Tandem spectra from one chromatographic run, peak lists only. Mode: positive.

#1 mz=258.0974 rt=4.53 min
{84.8713, 23}, {87.0866, 23}, {90.0827, 53}, {95.1052, 175}, {104.0730, 23}, {117.1531, 45}, {156.0631, 34}, {159.1262, 25}, {186.0719, 133}, {193.0463, 42}, {194.0808, 83}, {197.8417, 90}, {199.9442, 130}, {201.1676, 335}, {214.1863, 84}, {218.9212, 43}, {221.0793, 49}, {227.2640, 25}, {230.0792, 33}, {239.2899, 158}, {240.1526, 267}, {241.2119, 1000}

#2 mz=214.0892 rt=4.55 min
{108.1142, 79}, {114.1134, 66}, {116.0544, 237}, {121.0594, 45}, {140.1529, 309}, {158.0296, 636}, {178.2184, 299}, {179.1133, 42}, {186.2137, 65}, {187.2228, 118}, {195.1212, 458}, {196.1823, 1000}, {197.2544, 339}

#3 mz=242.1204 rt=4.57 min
{106.0429, 26}, {128.1406, 87}, {165.1770, 27}, {174.1692, 177}, {178.0724, 95}, {182.0151, 1000}, {183.1685, 384}, {184.9347, 133}, {196.1944, 200}, {197.0881, 25}, {198.0694, 148}, {199.0184, 55}, {200.1388, 550}, {200.9361, 41}, {206.0304, 303}, {207.2296, 122}, {209.1563, 116}, {213.2136, 50}, {214.1675, 167}, {215.0984, 72}, {224.1544, 750}, {225.0782, 157}

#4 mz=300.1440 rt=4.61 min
{101.0825, 76}, {121.0760, 78}, {149.0670, 53}, {184.1161, 47}, {207.2256, 45}, {214.9347, 55}, {220.7440, 26}, {225.2662, 141}, {232.2484, 46}, {240.0817, 107}, {241.2776, 53}, {241.9188, 51}, {242.8412, 74}, {253.8362, 31}, {258.2148, 79}, {258.8383, 50}, {260.0721, 78}, {265.1090, 225}, {272.2914, 63}, {281.2395, 34}, {282.1485, 399}, {283.2663, 1000}

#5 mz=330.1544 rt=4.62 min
{132.9066, 35}, {174.8798, 26}, {186.0104, 1000}, {187.0810, 35}, {189.1059, 33}, {207.1100, 54}, {210.2438, 34}, {220.2726, 31}, {224.8214, 55}, {238.2320, 134}, {240.2843, 41}, {255.2569, 119}, {256.2081, 84}, {258.0901, 165}, {269.2749, 94}, {270.2404, 274}, {288.7752, 69}, {294.0819, 72}, {312.1693, 474}, {313.1895, 125}, {316.1598, 31}, {324.3642, 67}

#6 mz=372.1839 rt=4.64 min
{121.1623, 134}, {159.0702, 257}, {186.0357, 1000}, {187.1901, 364}, {228.0844, 103}, {242.0625, 124}, {256.1822, 94}, {256.9867, 105}, {269.2521, 265}, {271.0061, 105}, {282.3475, 166}, {300.2088, 212}, {314.1664, 168}, {333.2624, 97}, {336.1382, 272}, {337.2110, 95}, {345.2412, 119}, {353.3863, 578}, {354.3381, 742}, {355.3301, 448}, {356.1609, 372}, {358.7604, 112}

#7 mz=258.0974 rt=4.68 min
{68.9490, 38}, {93.1118, 62}, {116.9435, 45}, {149.1880, 99}, {150.1627, 43}, {186.1076, 159}, {190.0293, 46}, {191.1674, 168}, {192.2039, 52}, {198.2034, 169}, {199.9508, 85}, {209.2382, 54}, {212.1909, 188}, {213.1378, 72}, {217.0072, 103}, {222.1307, 114}, {226.1019, 105}, {228.0948, 109}, {230.1974, 127}, {238.9168, 93}, {240.2248, 1000}, {241.1619, 642}

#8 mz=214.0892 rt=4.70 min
{58.0291, 101}, {71.1036, 108}, {123.0861, 30}, {127.1393, 68}, {134.0684, 200}, {154.1246, 126}, {156.1919, 173}, {157.9907, 478}, {170.1517, 247}, {172.9377, 176}, {178.1080, 51}, {179.1889, 161}, {182.1861, 82}, {183.1707, 83}, {195.1521, 151}, {196.1279, 1000}

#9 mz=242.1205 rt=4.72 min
{70.9210, 20}, {81.0903, 24}, {85.0899, 47}, {132.9765, 69}, {139.0538, 63}, {168.1186, 94}, {177.2107, 37}, {178.1577, 27}, {181.1017, 71}, {182.0863, 1000}, {196.1816, 302}, {198.0000, 47}, {200.0805, 252}, {200.9404, 34}, {207.0220, 57}, {214.2664, 105}, {224.1170, 845}, {225.2256, 306}

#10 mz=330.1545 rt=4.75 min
{145.1315, 301}, {148.1747, 51}, {185.9545, 1000}, {187.1695, 30}, {197.1547, 31}, {207.1776, 35}, {238.2828, 63}, {240.9289, 27}, {253.1756, 34}, {258.0932, 194}, {261.9950, 28}, {269.1967, 72}, {270.2684, 432}, {272.2101, 122}, {273.1793, 33}, {284.3087, 30}, {293.0079, 50}, {293.9046, 63}, {298.2577, 53}, {302.2193, 27}, {312.2695, 162}, {313.0977, 169}

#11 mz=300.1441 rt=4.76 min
{85.0759, 36}, {100.0634, 64}, {133.0678, 96}, {170.9193, 68}, {182.1361, 48}, {192.9700, 42}, {199.1237, 69}, {200.0733, 61}, {205.0244, 45}, {237.8479, 41}, {240.1047, 197}, {241.2122, 131}, {242.0446, 214}, {253.0518, 43}, {255.2921, 168}, {256.0535, 45}, {258.1687, 59}, {268.2733, 336}, {269.3391, 135}, {270.1367, 56}, {282.1417, 611}, {283.1143, 1000}

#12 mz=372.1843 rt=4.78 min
{159.1377, 364}, {186.1773, 1000}, {187.2112, 762}, {219.2070, 179}, {235.2814, 147}, {241.1303, 113}, {244.2859, 120}, {260.2667, 190}, {268.2914, 353}, {270.8400, 127}, {282.3005, 108}, {288.0372, 151}, {300.1778, 202}, {312.1529, 128}, {314.3718, 203}, {327.0195, 218}, {328.1433, 133}, {336.1158, 129}, {337.1995, 330}, {344.2874, 183}, {353.7216, 636}, {355.2758, 960}

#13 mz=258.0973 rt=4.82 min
{95.0346, 92}, {97.0577, 61}, {128.0765, 75}, {160.1439, 123}, {165.1588, 241}, {182.9375, 113}, {186.1116, 185}, {191.1036, 162}, {196.9074, 66}, {198.1383, 205}, {199.1209, 112}, {200.0985, 195}, {201.0260, 103}, {211.2306, 59}, {213.9706, 210}, {215.0042, 151}, {216.1344, 274}, {216.9171, 116}, {222.1489, 92}, {222.9829, 179}, {240.1478, 1000}, {241.0945, 979}

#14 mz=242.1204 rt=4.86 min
{88.0989, 25}, {109.1227, 34}, {113.1031, 25}, {113.9991, 86}, {153.1139, 26}, {165.0558, 86}, {170.0272, 20}, {182.1331, 1000}, {183.1340, 47}, {197.2440, 60}, {200.1190, 168}, {206.2102, 157}, {207.1579, 161}, {214.1894, 67}, {224.2085, 507}, {225.1277, 383}

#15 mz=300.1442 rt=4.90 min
{87.9526, 66}, {92.0996, 63}, {106.1203, 254}, {109.0770, 106}, {154.0681, 233}, {184.2268, 89}, {186.0123, 140}, {186.9985, 100}, {199.0313, 82}, {212.2450, 147}, {226.2182, 193}, {227.0992, 81}, {234.0770, 65}, {240.1142, 1000}, {241.2763, 547}, {242.1104, 285}, {253.2414, 556}, {257.0012, 96}, {259.2140, 229}, {262.1140, 86}, {270.2296, 201}, {281.2400, 526}

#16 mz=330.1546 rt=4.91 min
{130.1234, 43}, {145.1757, 216}, {185.1504, 78}, {186.0520, 1000}, {199.2086, 42}, {238.2632, 40}, {245.0677, 30}, {253.2167, 57}, {255.2308, 161}, {256.2029, 104}, {257.2399, 42}, {258.2220, 204}, {270.3381, 257}, {280.2248, 54}, {284.2802, 33}, {293.8957, 71}, {299.8598, 36}, {311.3454, 209}, {312.2731, 355}, {313.0690, 179}, {315.1436, 38}, {322.0473, 29}

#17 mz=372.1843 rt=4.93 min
{177.0514, 17}, {186.0258, 86}, {187.1192, 46}, {260.1861, 15}, {269.2823, 45}, {274.1462, 10}, {282.1062, 25}, {284.3356, 11}, {300.3373, 16}, {304.1263, 12}, {311.3783, 13}, {313.2096, 17}, {314.1359, 17}, {329.2882, 18}, {336.0405, 12}, {337.2531, 10}, {349.8464, 10}, {353.3879, 11}, {354.2286, 83}, {355.2425, 103}, {356.1115, 26}, {372.1803, 1000}

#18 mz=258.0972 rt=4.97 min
{85.0188, 68}, {95.1057, 35}, {109.1176, 99}, {145.1340, 44}, {157.9840, 64}, {168.0099, 98}, {181.1944, 78}, {186.1580, 155}, {190.1882, 90}, {191.2004, 36}, {198.0470, 314}, {198.8713, 164}, {201.1646, 69}, {212.1737, 178}, {216.0371, 282}, {223.1361, 99}, {226.2761, 80}, {229.0730, 91}, {234.9453, 63}, {239.2289, 209}, {240.2205, 1000}, {241.1682, 813}

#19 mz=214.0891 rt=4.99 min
{88.1063, 319}, {97.1188, 110}, {124.1397, 183}, {125.1304, 284}, {125.9893, 107}, {127.0891, 694}, {137.0193, 119}, {139.0851, 952}, {152.0954, 131}, {154.1911, 944}, {157.1397, 414}, {158.0904, 1000}, {168.0795, 123}, {173.0714, 183}, {179.9297, 815}, {196.1163, 934}, {199.0005, 129}

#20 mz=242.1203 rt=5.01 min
{106.0198, 33}, {121.1218, 45}, {123.0366, 30}, {130.1541, 169}, {144.1870, 26}, {157.1619, 70}, {165.1008, 116}, {168.1695, 32}, {181.0839, 113}, {182.1055, 818}, {184.1688, 57}, {196.2191, 292}, {200.1018, 34}, {201.0977, 128}, {206.1501, 172}, {207.2024, 27}, {215.1680, 52}, {224.1435, 1000}, {225.1474, 516}, {226.9871, 47}

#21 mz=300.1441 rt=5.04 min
{80.9307, 28}, {109.1119, 91}, {169.1101, 40}, {187.1036, 219}, {214.8139, 86}, {240.0576, 79}, {243.2716, 111}, {258.2564, 37}, {261.7317, 50}, {282.0793, 329}, {283.2681, 1000}

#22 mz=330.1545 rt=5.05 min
{73.0736, 100}, {145.1277, 316}, {157.1083, 47}, {186.1264, 1000}, {187.1863, 31}, {207.1338, 116}, {229.0565, 53}, {255.3130, 84}, {256.2180, 99}, {258.1745, 214}, {267.8818, 92}, {270.2681, 327}, {272.1145, 86}, {287.8320, 28}, {290.0243, 52}, {295.3391, 35}, {299.1193, 64}, {302.2942, 41}, {311.2622, 113}, {312.1944, 215}, {313.1931, 166}, {320.6931, 37}

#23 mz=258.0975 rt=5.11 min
{90.1227, 82}, {116.1062, 54}, {123.0886, 76}, {139.1003, 54}, {162.2062, 48}, {171.2190, 230}, {183.0925, 115}, {189.1972, 35}, {191.2343, 113}, {198.2004, 77}, {199.9753, 32}, {201.1601, 102}, {212.0735, 113}, {216.1900, 103}, {217.0318, 87}, {222.1035, 74}, {226.1089, 148}, {227.9448, 53}, {239.1248, 143}, {240.2482, 1000}, {241.0659, 756}, {250.2822, 183}

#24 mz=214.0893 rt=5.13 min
{73.9887, 32}, {95.1170, 66}, {124.0911, 47}, {126.1391, 399}, {154.1426, 137}, {155.1207, 84}, {157.0336, 73}, {158.1570, 221}, {161.0070, 50}, {168.1973, 32}, {171.1285, 32}, {172.0625, 103}, {178.1847, 39}, {180.1608, 78}, {196.1152, 1000}, {197.2004, 437}

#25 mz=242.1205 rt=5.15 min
{91.1214, 94}, {95.1091, 157}, {106.0941, 136}, {107.1472, 32}, {124.8562, 35}, {136.1416, 114}, {142.0788, 82}, {152.1569, 198}, {165.0885, 64}, {172.1822, 68}, {182.1034, 1000}, {182.9431, 370}, {186.2352, 55}, {196.1996, 286}, {197.0511, 65}, {198.0785, 199}, {200.0916, 230}, {201.1964, 205}, {206.1996, 450}, {224.1850, 938}, {225.1932, 297}

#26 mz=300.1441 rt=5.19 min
{139.1039, 31}, {151.1153, 141}, {155.8329, 54}, {182.0815, 73}, {184.0628, 142}, {190.1985, 29}, {199.1259, 195}, {200.1429, 66}, {210.2252, 78}, {213.0957, 42}, {226.2458, 207}, {228.1669, 258}, {232.2076, 84}, {237.1762, 43}, {239.8688, 646}, {241.0379, 123}, {242.0291, 176}, {254.2191, 28}, {270.1899, 64}, {271.8528, 67}, {282.1028, 744}, {283.1504, 1000}

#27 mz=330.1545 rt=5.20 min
{130.9966, 36}, {145.1313, 391}, {148.1386, 50}, {186.1519, 1000}, {187.1487, 44}, {207.1913, 105}, {212.2667, 39}, {213.2001, 48}, {220.0743, 36}, {237.2776, 74}, {253.2233, 35}, {253.8777, 66}, {255.3118, 124}, {258.0619, 306}, {261.2875, 42}, {268.0414, 218}, {270.1052, 600}, {270.9628, 101}, {295.1241, 31}, {311.2757, 161}, {312.3514, 421}, {313.2953, 179}

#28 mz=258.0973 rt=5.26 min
{81.1126, 43}, {89.1092, 33}, {100.0375, 40}, {110.1046, 26}, {137.0771, 19}, {142.1066, 21}, {153.0383, 110}, {154.1394, 45}, {160.0616, 29}, {181.0831, 76}, {183.1089, 117}, {186.1523, 265}, {198.1137, 135}, {199.8820, 32}, {211.2061, 51}, {215.9913, 119}, {228.1463, 95}, {230.2314, 73}, {234.9498, 31}, {239.1786, 32}, {240.2717, 1000}, {241.2795, 378}

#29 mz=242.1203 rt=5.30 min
{121.0464, 29}, {123.1606, 65}, {130.0883, 20}, {131.1095, 46}, {144.0781, 45}, {152.1548, 71}, {156.0947, 55}, {164.2119, 121}, {168.1121, 88}, {168.9975, 165}, {178.1308, 29}, {182.1838, 1000}, {183.2156, 157}, {194.2395, 60}, {196.2437, 326}, {197.1400, 113}, {200.2326, 281}, {201.9427, 31}, {204.1862, 155}, {206.2562, 170}, {224.0815, 980}, {225.1929, 355}

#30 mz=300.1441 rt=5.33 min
{82.1068, 48}, {93.0339, 208}, {107.0715, 109}, {121.0837, 101}, {160.8573, 40}, {163.1424, 95}, {180.1454, 32}, {182.1804, 162}, {184.9977, 156}, {194.0738, 79}, {210.1863, 106}, {232.1031, 238}, {241.0671, 151}, {242.2972, 145}, {265.1727, 294}, {266.1771, 43}, {271.0010, 105}, {272.1428, 137}, {277.8320, 60}, {282.2856, 571}, {283.2186, 1000}, {285.1189, 113}

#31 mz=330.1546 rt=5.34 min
{73.0546, 64}, {120.9795, 72}, {145.1067, 269}, {186.0296, 1000}, {190.2157, 49}, {199.1859, 51}, {210.9315, 67}, {232.1975, 41}, {237.2486, 140}, {238.2253, 96}, {253.1524, 52}, {258.1402, 159}, {262.1423, 74}, {268.2814, 297}, {269.2758, 164}, {270.2236, 351}, {271.1165, 82}, {272.2433, 60}, {273.0265, 93}, {311.2443, 296}, {312.3221, 388}, {313.2259, 152}

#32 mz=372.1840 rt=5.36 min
{159.1111, 134}, {186.0723, 1000}, {187.1288, 117}, {228.0790, 93}, {260.2148, 98}, {270.9308, 107}, {276.9772, 107}, {286.8773, 114}, {309.1736, 152}, {313.0841, 116}, {314.0556, 202}, {315.2291, 130}, {328.2855, 173}, {330.1086, 106}, {331.0899, 125}, {336.0525, 121}, {337.0744, 255}, {342.1927, 97}, {353.3461, 301}, {354.1836, 667}, {355.1946, 907}, {356.0664, 226}

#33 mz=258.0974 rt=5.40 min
{94.1294, 58}, {109.8510, 54}, {111.1035, 206}, {136.9899, 113}, {137.9605, 87}, {141.1408, 94}, {155.1985, 355}, {156.1668, 191}, {182.0407, 86}, {184.1190, 113}, {198.1964, 231}, {200.1078, 145}, {201.2002, 355}, {202.2184, 199}, {221.2818, 111}, {222.2288, 193}, {228.2907, 172}, {229.9968, 269}, {239.2276, 379}, {240.1333, 1000}, {241.1856, 846}, {243.1988, 155}

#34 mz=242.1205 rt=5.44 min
{88.0975, 15}, {106.1364, 74}, {112.0846, 49}, {123.8803, 36}, {140.1627, 78}, {141.0781, 52}, {149.1215, 102}, {150.0215, 59}, {156.1301, 93}, {165.0563, 313}, {168.1938, 89}, {182.1400, 1000}, {183.0475, 328}, {184.1571, 206}, {188.0858, 27}, {197.0325, 50}, {200.0423, 291}, {214.1620, 307}, {224.2088, 865}, {225.1905, 592}

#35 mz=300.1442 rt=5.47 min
{105.9319, 223}, {108.0027, 84}, {125.0861, 93}, {148.1947, 72}, {168.0574, 198}, {175.0430, 57}, {185.9521, 89}, {198.0208, 41}, {208.2151, 336}, {232.1177, 26}, {237.0482, 149}, {253.9749, 46}, {256.0854, 93}, {264.9719, 138}, {268.2648, 320}, {269.0993, 70}, {270.2236, 66}, {271.2028, 42}, {282.1800, 731}, {283.1962, 1000}, {283.8225, 41}

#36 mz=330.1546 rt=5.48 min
{90.0563, 28}, {111.0679, 79}, {143.1185, 49}, {145.0580, 217}, {167.1281, 31}, {170.8594, 29}, {182.9598, 72}, {186.0705, 1000}, {201.0389, 45}, {207.1949, 68}, {218.2040, 39}, {253.1428, 85}, {256.1360, 43}, {258.1712, 165}, {268.3145, 242}, {270.1614, 601}, {284.0117, 31}, {286.0171, 31}, {311.3024, 210}, {312.2997, 284}, {313.2344, 168}, {316.1730, 28}

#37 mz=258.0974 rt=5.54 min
{93.1165, 158}, {99.0965, 57}, {148.1958, 174}, {152.9585, 66}, {154.1860, 105}, {155.8531, 129}, {157.1022, 88}, {165.0566, 139}, {168.0857, 280}, {183.1106, 694}, {186.1643, 300}, {190.0047, 157}, {198.2401, 431}, {198.9684, 130}, {214.1671, 122}, {216.0701, 201}, {217.0220, 96}, {221.0388, 119}, {223.1873, 130}, {239.2737, 50}, {240.1957, 1000}, {241.0862, 622}

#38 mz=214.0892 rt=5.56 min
{85.0892, 95}, {98.0839, 80}, {129.0641, 106}, {138.0663, 87}, {140.9543, 82}, {155.1044, 190}, {157.1656, 64}, {158.1080, 53}, {170.1149, 101}, {172.0940, 237}, {177.0309, 343}, {184.0952, 221}, {184.9906, 95}, {195.1721, 121}, {196.1352, 1000}

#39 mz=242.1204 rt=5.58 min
{110.9293, 37}, {137.1635, 39}, {140.0320, 49}, {156.1642, 312}, {165.1294, 72}, {168.1712, 54}, {169.2216, 244}, {169.9721, 48}, {182.0766, 820}, {183.2148, 277}, {185.2293, 80}, {199.1884, 56}, {200.0733, 1000}, {206.1987, 107}, {207.2176, 146}, {209.1642, 108}, {214.0191, 51}, {224.1573, 819}, {225.1754, 534}

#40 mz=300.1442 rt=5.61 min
{106.0454, 151}, {137.1099, 44}, {157.0018, 41}, {165.9802, 110}, {168.2061, 117}, {172.1194, 76}, {174.1598, 45}, {177.1291, 91}, {210.0887, 131}, {220.0597, 67}, {237.1970, 72}, {238.2717, 186}, {241.0318, 99}, {242.1544, 188}, {242.9397, 35}, {253.2554, 48}, {259.0162, 132}, {269.1636, 88}, {282.2991, 858}, {283.1971, 1000}, {284.2089, 37}

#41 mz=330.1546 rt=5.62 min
{73.0840, 63}, {130.0744, 78}, {148.1953, 52}, {186.0121, 1000}, {187.0235, 37}, {211.0410, 34}, {218.2458, 40}, {220.2764, 37}, {237.1869, 100}, {238.1829, 100}, {253.9564, 48}, {255.1620, 130}, {256.2551, 62}, {258.0677, 82}, {266.2978, 27}, {268.2094, 188}, {269.1144, 74}, {295.1983, 36}, {311.2385, 191}, {312.2794, 425}, {313.0867, 137}, {323.9804, 39}

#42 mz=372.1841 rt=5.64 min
{159.1213, 102}, {183.1126, 73}, {186.1042, 900}, {228.0624, 75}, {242.1818, 179}, {242.9702, 107}, {244.8745, 88}, {255.2156, 104}, {259.2876, 140}, {266.1742, 136}, {268.3121, 268}, {272.2742, 88}, {282.9556, 67}, {298.3078, 71}, {304.2308, 94}, {314.1813, 104}, {336.2491, 146}, {337.2046, 68}, {353.3989, 212}, {354.2525, 496}, {355.1873, 1000}, {356.0555, 282}

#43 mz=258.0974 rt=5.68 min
{85.0720, 49}, {136.9141, 31}, {150.0294, 22}, {168.0818, 51}, {169.9689, 28}, {183.1184, 155}, {183.9760, 20}, {186.1674, 163}, {190.2285, 28}, {198.1468, 292}, {199.0708, 42}, {200.9226, 24}, {212.0514, 23}, {216.2249, 42}, {229.8770, 34}, {239.1635, 37}, {240.1861, 1000}, {241.1609, 671}, {242.1450, 37}

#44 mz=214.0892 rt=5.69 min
{83.0924, 49}, {113.0977, 29}, {125.0824, 18}, {138.0912, 178}, {157.1132, 73}, {158.1521, 370}, {167.0939, 86}, {168.0400, 192}, {172.9480, 37}, {177.1207, 22}, {178.0736, 116}, {179.1605, 228}, {179.8896, 109}, {181.1181, 85}, {195.2217, 37}, {196.1525, 1000}

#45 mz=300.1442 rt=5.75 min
{111.0327, 164}, {155.1430, 93}, {168.1273, 178}, {186.0922, 141}, {199.1003, 107}, {202.0001, 82}, {203.1937, 102}, {215.0547, 72}, {226.2849, 154}, {232.2574, 168}, {240.0733, 251}, {242.2171, 538}, {243.0810, 269}, {254.1814, 81}, {258.7743, 147}, {263.7572, 80}, {265.3196, 104}, {270.0943, 136}, {272.3343, 227}, {281.3155, 185}, {282.0965, 1000}, {283.2054, 869}

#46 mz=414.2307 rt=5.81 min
{171.0051, 24}, {211.2680, 26}, {229.0323, 22}, {282.1212, 35}, {284.2131, 32}, {298.2261, 25}, {301.2540, 38}, {312.2543, 41}, {313.0633, 27}, {328.7112, 32}, {346.0367, 56}, {355.2984, 38}, {356.1676, 44}, {357.1216, 1000}, {371.1131, 39}, {378.8755, 21}, {395.3291, 42}, {396.2386, 175}, {397.1935, 320}, {397.9812, 63}, {404.7332, 67}, {405.7809, 130}

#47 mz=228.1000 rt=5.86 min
{85.9727, 60}, {93.1140, 25}, {111.1205, 28}, {114.1537, 42}, {116.1490, 36}, {125.0670, 49}, {135.0717, 52}, {144.1056, 118}, {149.0818, 63}, {165.1889, 80}, {168.0711, 119}, {169.1682, 138}, {175.2093, 276}, {182.1633, 113}, {186.1275, 58}, {187.0728, 264}, {193.2243, 521}, {200.0748, 56}, {208.2012, 34}, {209.0515, 37}, {210.1877, 691}, {211.2390, 1000}

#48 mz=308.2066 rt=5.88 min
{102.0604, 125}, {129.0378, 544}, {143.1628, 21}, {144.1048, 36}, {147.1454, 10}, {159.0711, 19}, {171.1199, 647}, {176.0873, 1000}, {176.8114, 29}, {205.2086, 10}, {218.1270, 778}, {231.1069, 15}, {247.8934, 12}, {290.2539, 81}, {291.0930, 25}

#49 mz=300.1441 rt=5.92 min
{106.0448, 81}, {107.0381, 199}, {129.0357, 60}, {143.0815, 61}, {152.1987, 106}, {154.9456, 69}, {167.9307, 93}, {178.0875, 186}, {199.0894, 91}, {200.1226, 111}, {206.9086, 87}, {238.0995, 65}, {239.9566, 159}, {241.2606, 79}, {242.1320, 104}, {242.8634, 96}, {256.2576, 89}, {258.1931, 89}, {268.2908, 101}, {271.8897, 272}, {282.2030, 1000}, {283.2400, 682}

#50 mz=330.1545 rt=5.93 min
{123.1055, 28}, {134.9725, 30}, {145.0551, 268}, {147.0470, 36}, {160.9737, 48}, {185.0127, 45}, {186.1174, 1000}, {204.2451, 48}, {206.9598, 60}, {213.0782, 72}, {229.2675, 50}, {255.1367, 284}, {256.2202, 74}, {258.1529, 197}, {269.2763, 196}, {270.2989, 709}, {270.9773, 31}, {272.3349, 95}, {292.3637, 39}, {302.2747, 42}, {312.2319, 264}, {313.1937, 230}

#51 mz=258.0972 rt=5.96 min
{59.9527, 49}, {83.0166, 69}, {90.0983, 224}, {107.0015, 289}, {158.1344, 44}, {168.1231, 100}, {183.1277, 808}, {186.1254, 69}, {197.2128, 74}, {198.0789, 120}, {201.2248, 233}, {213.1922, 202}, {213.9783, 178}, {216.0447, 49}, {219.9685, 103}, {225.1109, 83}, {230.0517, 398}, {234.9391, 81}, {238.9377, 58}, {240.1302, 1000}, {241.1053, 642}, {250.1153, 49}

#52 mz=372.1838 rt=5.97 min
{159.1503, 77}, {178.1992, 37}, {186.0695, 273}, {187.2140, 134}, {242.2847, 38}, {256.9068, 38}, {260.2173, 54}, {268.2735, 713}, {269.2461, 1000}, {282.3017, 62}, {283.2131, 58}, {299.9977, 54}, {304.1529, 104}, {315.1092, 36}, {327.2930, 45}, {329.0796, 45}, {330.3146, 135}, {336.1230, 94}, {353.2688, 234}, {354.2593, 199}, {355.1450, 215}, {356.0021, 112}

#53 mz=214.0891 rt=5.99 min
{55.0205, 46}, {106.0926, 77}, {114.1450, 113}, {139.1159, 150}, {141.0037, 72}, {151.1367, 121}, {156.1974, 168}, {158.0802, 371}, {161.1797, 70}, {168.0191, 207}, {170.1975, 138}, {172.1519, 129}, {179.1174, 198}, {196.1781, 1000}, {197.2056, 376}

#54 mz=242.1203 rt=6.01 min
{63.9423, 41}, {84.1116, 63}, {102.1197, 60}, {136.0179, 79}, {141.9299, 49}, {156.1088, 151}, {159.8938, 44}, {168.1744, 73}, {169.1512, 24}, {182.1785, 906}, {183.2209, 261}, {184.1280, 77}, {197.2325, 53}, {198.2057, 15}, {200.1291, 286}, {204.0674, 75}, {205.9890, 250}, {207.2441, 160}, {212.2597, 62}, {214.2660, 43}, {224.1885, 1000}, {225.2566, 187}

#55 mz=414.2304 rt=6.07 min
{136.1345, 36}, {229.0476, 26}, {301.1111, 57}, {302.0603, 40}, {313.2102, 71}, {325.2625, 57}, {346.1826, 36}, {354.2080, 41}, {356.1759, 83}, {357.1564, 1000}, {368.4138, 25}, {371.1640, 49}, {372.2105, 62}, {373.0941, 22}, {378.1138, 40}, {379.1954, 40}, {383.2869, 28}, {395.2258, 61}, {396.2304, 285}, {397.2450, 417}, {406.2730, 33}, {408.9038, 36}

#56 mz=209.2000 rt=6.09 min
{121.0265, 20}, {135.1433, 29}, {139.1396, 224}, {149.0047, 1000}, {150.1747, 47}, {151.0482, 18}, {152.1844, 13}, {166.9589, 464}, {181.0723, 11}, {191.0459, 865}, {199.0261, 19}, {206.2536, 18}

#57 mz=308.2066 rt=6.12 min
{73.0948, 10}, {102.1008, 100}, {115.1268, 15}, {129.0428, 497}, {143.1279, 20}, {144.0855, 65}, {159.0943, 30}, {171.1598, 581}, {176.0695, 1000}, {177.0334, 13}, {201.1903, 14}, {205.0768, 14}, {218.1001, 643}, {248.2038, 12}, {250.1792, 11}, {263.1489, 10}, {290.0811, 73}, {290.7832, 12}

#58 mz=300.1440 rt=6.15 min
{110.9871, 29}, {143.1058, 94}, {166.1836, 36}, {169.1458, 89}, {180.2285, 114}, {185.9005, 78}, {193.1940, 31}, {195.9915, 37}, {200.0360, 130}, {202.1737, 70}, {206.2383, 37}, {232.1006, 36}, {240.1508, 270}, {240.9527, 113}, {242.2060, 164}, {254.2036, 82}, {264.2401, 288}, {265.2930, 86}, {268.1192, 38}, {281.1956, 33}, {282.1866, 844}, {283.1674, 1000}

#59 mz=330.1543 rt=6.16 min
{135.1629, 31}, {145.1634, 215}, {185.9846, 1000}, {187.0106, 73}, {207.1277, 116}, {209.0161, 60}, {230.9608, 54}, {237.2595, 43}, {238.2625, 105}, {255.2256, 76}, {256.3034, 75}, {258.1320, 320}, {269.3366, 64}, {270.3307, 589}, {272.1328, 51}, {273.7628, 60}, {288.1640, 47}, {295.2484, 68}, {296.2671, 47}, {311.2291, 415}, {312.1971, 349}, {313.2097, 183}

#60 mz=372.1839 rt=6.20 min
{133.1203, 40}, {186.0645, 361}, {187.1473, 100}, {244.9243, 44}, {255.2149, 52}, {260.1729, 81}, {268.2331, 605}, {269.2631, 1000}, {282.2376, 55}, {283.1666, 95}, {304.2228, 76}, {311.3297, 73}, {327.2527, 70}, {328.1192, 41}, {329.3255, 61}, {335.8785, 77}, {337.1596, 39}, {344.2085, 60}, {353.2121, 158}, {354.2612, 378}, {355.2822, 262}, {355.9934, 389}

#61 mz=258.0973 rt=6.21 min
{57.0826, 81}, {93.0329, 70}, {95.1285, 82}, {109.8672, 169}, {132.1603, 70}, {138.1477, 53}, {141.0822, 185}, {148.0241, 51}, {165.8180, 264}, {184.2314, 80}, {197.1945, 136}, {198.0645, 165}, {199.1198, 188}, {201.1298, 58}, {212.1601, 113}, {216.9530, 96}, {221.2429, 52}, {222.0811, 61}, {229.2367, 47}, {240.2661, 950}, {241.1647, 1000}, {248.8219, 79}

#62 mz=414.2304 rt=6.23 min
{185.0634, 25}, {213.0852, 25}, {282.1389, 21}, {298.3236, 22}, {301.1266, 33}, {302.0952, 32}, {329.1266, 43}, {353.0380, 29}, {355.2646, 22}, {356.3199, 74}, {357.1241, 1000}, {369.1669, 23}, {372.2171, 62}, {373.1143, 22}, {376.3217, 23}, {378.0640, 63}, {379.3592, 24}, {385.2049, 24}, {393.7726, 29}, {396.4207, 173}, {397.2782, 348}, {406.3275, 22}

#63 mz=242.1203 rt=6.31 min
{88.0918, 32}, {93.0253, 118}, {138.1607, 167}, {142.1836, 94}, {155.1668, 11}, {156.1763, 87}, {159.0646, 25}, {165.0687, 303}, {171.1643, 30}, {182.1555, 776}, {183.2000, 278}, {196.1382, 191}, {200.1165, 490}, {204.1160, 51}, {213.1973, 68}, {214.2128, 100}, {224.2436, 1000}, {225.1217, 432}

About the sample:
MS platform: LTQ Velos ETD
Run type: blank
Method: lipidomics LC-MS/MS positive mode
Study: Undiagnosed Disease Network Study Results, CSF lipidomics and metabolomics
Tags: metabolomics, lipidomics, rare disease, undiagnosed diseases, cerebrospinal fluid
